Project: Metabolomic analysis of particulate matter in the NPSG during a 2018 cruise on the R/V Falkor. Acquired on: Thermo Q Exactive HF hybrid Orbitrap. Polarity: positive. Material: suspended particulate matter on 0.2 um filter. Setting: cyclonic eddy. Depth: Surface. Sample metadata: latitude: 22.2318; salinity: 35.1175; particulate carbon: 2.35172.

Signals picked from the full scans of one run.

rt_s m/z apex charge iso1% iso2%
652 285.145 2.8e5 2 28 -
652 280.176 5.8e4 - - -
652 83.050 5.7e4 - - -
652 102.128 5.0e4 - - -
652 313.165 4.8e4 - - -
654 218.103 4.6e4 - - -
654 99.041 4.6e4 - - -
655 153.128 5.0e4 - - -
655 207.102 4.2e4 - - -
656 167.067 1.8e5 - - -
656 270.012 1.7e5 - - -
656 240.998 1.1e5 - - -
656 163.033 8.3e4 - - -
656 187.144 4.6e4 - - -
657 308.171 1.1e5 - - -
657 360.238 4.7e4 - - -
657 214.144 4.2e4 - - -
657 86.072 4.1e4 - - -
657 289.165 3.7e4 - - -
657 199.181 3.7e4 - - -
657 136.076 3.6e4 - - -
658 101.060 2.1e5 - - -
658 418.160 1.7e5 - - -
658 165.064 1.2e5 - - -
658 244.155 8.3e4 - - -
658 371.187 6.9e4 - - -
658 167.071 6.9e4 - - -
658 220.118 6.2e4 - - -
658 272.150 5.6e4 - - -
658 85.077 5.2e4 - - -
658 450.270 4.1e4 - - -
658 149.133 4.1e4 - - -
658 216.124 4.1e4 - - -
658 96.045 4.0e4 - - -
659 119.069 5.3e4 - - -
659 297.170 4.2e4 - - -
659 227.212 3.9e4 - - -
659 152.082 3.7e4 - - -
660 162.076 3.8e4 - - -
660 96.958 3.8e4 - - -
660 225.124 3.8e4 - - -
661 226.108 4.5e4 - - -
661 185.154 4.4e4 - - -
661 236.149 4.1e4 - - -
661 141.001 3.8e4 - - -
661 90.526 5.4e4 - - -
661 179.143 5.4e4 - - -
661 171.960 4.6e4 - - -
661 173.117 4.5e4 - - -
661 228.019 4.2e4 - - -
661 429.016 3.6e4 - - -
662 167.013 4.2e4 - - -
662 313.144 4.1e4 - - -
663 241.155 5.7e4 - - -
663 226.144 3.9e4 - - -
663 418.244 3.8e4 - - -
663 108.081 3.6e4 - - -
664 325.202 4.8e4 - - -
664 310.988 4.0e4 - - -
665 101.028 6.0e4 - - -
665 183.138 5.5e4 - - -
666 197.041 1.3e5 - - -
666 238.067 9.1e4 - - -
666 175.083 5.2e4 - - -
666 177.051 4.2e4 - - -
666 192.102 3.9e4 - - -
667 123.007 7.8e4 - - -
667 101.985 7.6e4 - - -
667 147.117 5.8e4 - - -
667 264.090 5.6e4 - - -
667 332.170 5.4e4 - - -
667 122.689 5.0e4 - - -
667 218.103 4.6e4 - - -
667 278.048 4.4e4 - - -
667 275.149 4.2e4 - - -
667 396.037 4.1e4 - - -
667 304.212 4.0e4 - - -
667 136.076 3.8e4 - - -
668 88.040 1.1e5 - - -
668 106.038 5.2e4 - - -
669 154.123 6.2e4 - - -
669 149.133 4.6e4 - - -
669 84.056 3.9e4 - - -
670 228.160 4.4e4 - - -
670 350.017 3.7e4 - - -
670 192.062 8.4e4 - - -
670 316.000 5.1e4 - - -
670 93.041 5.1e4 - - -
670 294.155 4.6e4 - - -
670 313.144 4.3e4 - - -
670 167.013 3.9e4 - - -
670 236.149 3.7e4 - - -
671 398.968 5.7e4 - - -
671 280.176 4.7e4 - - -
671 318.155 4.0e4 - - -
671 227.330 3.7e4 - - -
672 96.958 4.4e4 - - -
672 184.105 4.1e4 - - -
673 83.086 4.0e4 - - -
673 188.092 3.8e4 - - -
